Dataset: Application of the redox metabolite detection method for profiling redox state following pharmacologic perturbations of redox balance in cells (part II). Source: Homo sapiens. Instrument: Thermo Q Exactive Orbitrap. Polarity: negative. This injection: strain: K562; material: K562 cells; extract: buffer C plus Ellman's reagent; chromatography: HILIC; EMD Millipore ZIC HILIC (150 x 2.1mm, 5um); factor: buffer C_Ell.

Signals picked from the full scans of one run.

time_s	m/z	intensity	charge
32	116.929	3.2e6	-
35	166.054	1.3e6	-
44	116.929	9.1e6	1
47	166.054	1.2e6	-
51	166.054	1.3e6	-
70	166.054	1.3e6	-
83	94.981	1.3e6	-
83	166.054	1.3e6	-
89	166.054	1.4e6	-
96	747.521	2.1e6	1
99	545.385	1.5e6	1
99	559.365	1.4e6	1
100	789.520	5.4e7	1
100	803.500	2.4e7	1
100	573.381	2.0e7	1
100	587.360	1.3e7	1
100	819.494	4.7e6	1
100	773.526	4.5e6	1
100	687.452	4.4e6	1
100	775.504	3.7e6	1
100	846.593	3.5e6	1
100	701.431	3.3e6	1
100	273.127	3.0e6	2
100	243.124	2.6e6	1
100	87.727	1.8e6	-
100	113.061	1.6e6	-
100	87.726	1.5e6	-
100	771.510	1.2e6	1
102	820.575	9.0e6	1
102	283.264	4.1e6	1
102	792.545	4.0e6	1
102	818.559	2.5e6	1
102	309.174	1.5e6	1
104	255.233	9.8e6	1
104	374.246	4.6e6	1
104	298.943	3.7e6	-
104	265.148	3.4e6	1
104	311.169	1.8e6	-
104	766.528	1.5e6	1
107	242.013	9.8e6	1
107	847.006	3.1e6	1
107	332.006	1.3e6	-
107	763.566	1.3e6	1
108	422.997	1.4e8	1
108	379.007	1.1e8	1
108	333.014	2.1e7	1
108	226.018	1.9e7	1
108	350.976	1.9e7	1
108	306.985	9.6e6	1
108	347.035	3.1e6	1
108	454.968	1.5e6	-
109	408.981	7.5e7	1
109	364.991	6.3e7	1
109	153.997	2.1e7	1
109	318.998	1.7e7	1
109	212.002	9.7e6	1
109	227.997	4.5e6	1
109	291.003	3.5e6	1
109	275.008	2.7e6	1
109	832.989	2.7e6	1
109	152.989	2.3e6	-
109	169.992	1.4e6	-
109	317.990	1.3e6	-
109	227.202	1.3e6	1
109	334.993	1.1e6	-
111	199.170	1.2e6	-
113	547.963	7.6e6	1
115	556.327	1.2e6	1
117	157.123	3.5e6	1
117	165.041	1.3e6	-
119	192.049	3.9e8	1
119	333.092	3.6e8	1
119	289.102	9.5e7	1
119	171.139	9.6e6	1
119	74.007	5.3e6	-
119	117.035	2.8e6	-
119	193.048	2.0e6	-
119	171.060	1.9e6	-
119	94.981	1.5e6	-
119	158.061	1.4e6	-
119	229.959	1.3e6	-
119	355.074	1.1e6	-
120	667.192	2.1e7	1
121	433.017	3.4e6	1
121	143.108	2.9e6	1
121	195.103	2.5e6	-
121	192.041	2.3e6	-
121	417.074	1.5e6	1
121	255.114	1.4e6	-
121	689.176	1.2e6	1
126	307.112	6.4e6	1
130	187.007	4.4e6	1
130	116.929	1.8e6	-
130	129.092	1.6e6	-
130	312.055	1.4e6	1
132	231.974	2.1e6	1
132	255.114	1.8e6	1
134	526.165	9.4e6	1
134	262.579	4.9e6	2
134	115.076	2.6e6	-
134	289.119	2.4e6	1
136	129.056	7.9e7	1
136	182.046	1.4e6	1
139	202.109	1.7e6	1
141	155.986	2.8e7	1
141	199.976	5.9e6	1
141	125.988	4.1e6	1
141	161.036	2.2e6	1
143	168.013	1.4e6	1
149	116.929	1.6e6	-
152	91.022	1.1e6	-
160	192.067	8.3e6	1
161	371.060	2.2e6	1
165	261.937	1.8e6	1
167	170.002	1.0e7	1
167	134.047	6.0e6	1
167	94.981	1.4e6	-
169	115.040	6.3e6	1
171	178.992	4.1e7	1
171	193.008	6.3e6	1
171	169.992	4.6e6	-
173	148.994	2.2e7	-
175	120.999	7.2e6	-
175	147.020	1.4e6	-
178	178.051	1.1e7	1
178	149.998	1.7e6	-
178	121.029	1.3e6	-
182	121.030	2.5e6	1
182	121.041	1.4e6	-
190	176.021	1.1e6	2
192	353.050	4.1e7	1
193	222.982	9.3e6	-
193	446.972	7.0e6	-
193	460.905	2.8e6	1
193	322.908	1.5e6	-
199	458.909	1.6e7	1
199	94.981	1.6e6	-
199	447.975	1.2e6	-
201	365.975	5.0e6	1
201	110.991	2.3e6	-
201	166.054	1.3e6	-
206	274.984	1.2e6	-
208	307.112	3.9e6	1
208	87.045	1.1e6	-
209	410.961	5.5e6	1
210	107.991	4.5e6	-
210	228.127	2.2e6	-
212	110.991	1.3e7	-
214	124.994	5.9e6	-
214	319.970	1.5e6	1
216	168.067	4.8e6	1
218	110.991	1.7e7	-
218	526.863	2.6e6	-
218	876.869	1.9e6	1
218	426.962	1.8e6	-
220	426.938	4.0e8	1
220	184.961	1.3e8	1
220	126.968	1.9e7	1
220	122.991	1.8e7	-
220	292.965	1.4e7	1
220	289.954	4.0e6	-
220	123.009	2.6e6	-
220	854.888	2.4e6	1
220	82.996	2.2e6	-
220	261.959	1.5e6	1
223	154.963	4.7e7	1
223	338.958	8.4e6	1
223	230.947	2.9e6	-
223	136.004	2.9e6	-
223	382.948	2.8e6	1
223	426.968	2.7e6	-
223	426.914	2.7e6	-
223	430.928	2.2e6	-
223	229.954	2.1e6	-
223	177.023	1.4e6	-
223	114.968	1.3e6	-
225	185.961	2.1e6	-
225	294.961	1.9e6	-
225	291.957	1.9e6	-
225	170.958	1.4e6	-
227	228.951	3.1e7	-
227	126.968	1.7e7	-
227	142.963	2.9e6	-
227	129.019	1.2e6	-
229	122.991	2.3e7	-
229	169.992	2.0e7	-
229	822.914	6.1e6	1
229	494.891	3.2e6	-
231	289.102	3.4e6	-
231	212.965	1.2e6	-
235	151.981	3.5e6	-
237	134.007	1.8e6	-
237	153.989	1.5e6	-
240	200.013	1.4e6	-
242	168.984	3.1e6	-
242	258.998	2.0e6	-
242	123.986	1.8e6	-
244	185.969	2.4e6	-
244	243.986	2.3e6	-
244	261.990	1.6e6	-
244	395.015	1.5e6	-
244	394.756	1.5e6	-
245	257.935	2.3e6	-
246	201.021	3.5e6	-
246	258.025	2.8e6	-
246	197.977	2.5e6	-
246	416.948	1.8e6	-
246	228.997	1.7e6	-
246	233.977	1.6e6	-
247	395.995	1.1e6	-
248	257.959	4.5e6	-
248	202.987	2.4e6	-
248	229.999	2.2e6	-
248	395.055	1.6e6	-
248	262.977	1.3e6	-
248	78.906	1.2e6	-
250	87.995	1.7e6	-
252	394.931	4.3e6	-
252	159.985	3.8e6	-
252	226.009	2.7e6	-
252	231.995	1.5e6	-
254	138.986	4.0e8	-
254	257.871	3.5e6	-
254	258.008	3.5e6	-
254	258.096	3.0e6	-
254	87.996	2.5e6	-
254	277.995	2.5e6	-
254	154.994	2.0e6	-
254	305.978	1.3e6	-
257	245.982	7.3e6	-
257	155.000	7.1e6	-
257	232.993	4.4e6	-
257	178.051	2.8e6	-
257	200.013	2.4e6	-
257	257.956	1.7e6	-
257	396.039	1.2e6	-
259	153.993	1.6e7	-
259	244.973	9.9e6	-
259	304.978	8.5e6	-
259	305.971	6.2e6	-
259	174.002	3.7e6	-
259	258.029	3.4e6	-
259	164.989	3.4e6	-
259	111.994	3.3e6	-
259	259.970	3.1e6	-
259	88.105	1.8e6	-
259	235.977	1.6e6	-
259	286.971	1.4e6	-
260	301.012	1.7e6	-
261	112.987	2.6e6	-
261	395.173	1.5e6	-
262	395.055	1.6e6	-
263	204.979	8.0e6	-
263	212.984	3.6e6	-
263	124.987	3.2e6	-
263	352.982	2.1e6	-
263	233.977	1.9e6	-
263	141.985	1.5e6	-
265	213.992	1.7e7	-
265	394.987	1.5e7	-
265	138.020	1.4e7	-
265	203.995	1.0e7	-
265	233.982	8.9e6	-
265	177.979	5.2e6	-
265	134.007	3.9e6	-
265	258.998	3.5e6	-
265	241.974	3.3e6	-
265	106.996	3.1e6	-
267	138.986	4.5e8	-
267	197.987	1.1e8	-
267	230.990	4.5e7	-
267	260.992	2.3e7	-
267	227.005	2.1e7	1
267	154.985	1.3e7	-
267	170.995	7.9e6	-
267	171.015	5.8e6	-
267	276.982	5.4e6	-
267	398.956	5.3e6	-
267	139.985	4.5e6	-
267	212.018	2.6e6	-
267	395.015	2.4e6	-
267	78.906	2.1e6	-
268	350.976	6.9e7	-
268	395.008	3.1e6	-
269	257.970	2.3e7	-
269	232.974	2.3e7	-
269	171.988	7.9e6	-
269	175.010	5.1e6	-
269	229.016	2.8e6	-
269	153.989	2.8e6	-
269	184.023	2.6e6	-
269	352.981	2.0e6	-
270	261.532	2.2e6	-
270	395.038	1.6e6	-
271	257.982	3.6e9	1
271	229.987	3.7e8	-
271	110.991	5.0e7	-
271	140.982	2.0e7	-
271	215.995	7.6e6	-
271	174.984	5.6e6	-
271	87.009	3.4e6	-
271	228.996	3.0e6	-
271	306.967	2.7e6	-
271	243.985	2.4e6	-
271	262.989	2.1e6	-
271	261.990	2.1e6	-
273	394.966	3.0e9	1
273	306.986	3.0e8	1
273	231.983	3.2e7	-
273	793.942	2.6e7	1
273	257.993	2.1e7	-
273	199.010	2.0e7	-
273	198.990	9.0e6	-
273	352.971	8.2e6	-
273	135.986	6.4e6	-
273	258.004	5.7e6	-
273	214.987	4.6e6	-
273	229.959	4.3e6	-
273	225.997	4.1e6	-
273	257.934	3.6e6	-
273	257.956	2.7e6	-
273	154.997	1.9e6	-
275	257.963	9.7e6	-
275	261.525	1.4e6	-
276	790.942	3.7e8	1
276	397.964	4.2e7	1
276	139.989	2.9e7	-
276	394.939	1.9e7	-
276	394.944	1.7e7	-
276	205.987	1.5e7	-
276	394.931	7.3e6	-
276	98.743	5.7e6	-
276	258.027	3.8e6	-
276	88.107	2.2e6	-
276	396.934	1.8e6	-
276	286.972	1.3e6	-
278	153.997	1.2e8	1
278	122.991	6.4e7	1
278	196.979	3.9e7	-
278	87.885	1.2e7	-
278	87.883	9.3e6	-
278	216.979	8.4e6	-
278	217.987	7.5e6	-
278	201.002	5.4e6	-
278	168.984	4.6e6	-
278	94.996	3.9e6	-
278	123.986	3.0e6	-
278	185.969	2.8e6	-
278	168.046	2.4e6	-
278	205.974	2.4e6	-
278	123.999	2.3e6	-
278	88.106	2.1e6	-
278	395.023	1.8e6	-
279	259.984	3.0e8	1
279	275.980	7.4e7	-
279	273.977	6.8e7	1
280	152.989	2.6e8	-
280	396.961	2.6e8	-
280	169.992	1.2e8	-
280	303.975	5.6e7	-
280	231.990	3.2e7	-
280	200.018	2.7e7	-
280	242.982	2.1e7	-
280	172.023	1.2e7	-
280	276.988	1.2e7	-
280	277.976	7.8e6	-
280	162.002	6.9e6	-
280	261.973	6.9e6	-
280	151.981	5.9e6	-
280	232.986	4.7e6	-
280	201.992	4.6e6	-
280	258.092	4.3e6	-
280	87.997	4.1e6	-
280	321.985	4.0e6	-
280	256.974	3.8e6	-
280	228.979	3.7e6	-
280	261.996	3.7e6	-
280	197.481	3.6e6	-
280	234.970	3.0e6	-
280	112.987	2.3e6	-
280	394.872	2.1e6	-
280	395.015	2.1e6	-
280	233.977	2.0e6	-
281	395.000	7.3e6	-
282	257.968	2.6e7	-
282	107.991	1.6e7	-
282	351.979	1.1e7	-
282	230.981	1.1e7	-
282	199.983	6.1e6	-
282	202.987	3.6e6	-
282	260.969	2.3e6	-
282	273.984	2.0e6	-
282	286.971	1.6e6	-
284	218.104	9.7e6	-
284	276.982	6.7e6	-
284	106.996	3.1e6	-
284	214.995	2.0e6	-
284	234.985	1.3e6	-
286	307.112	1.9e7	1
286	228.127	1.2e7	1
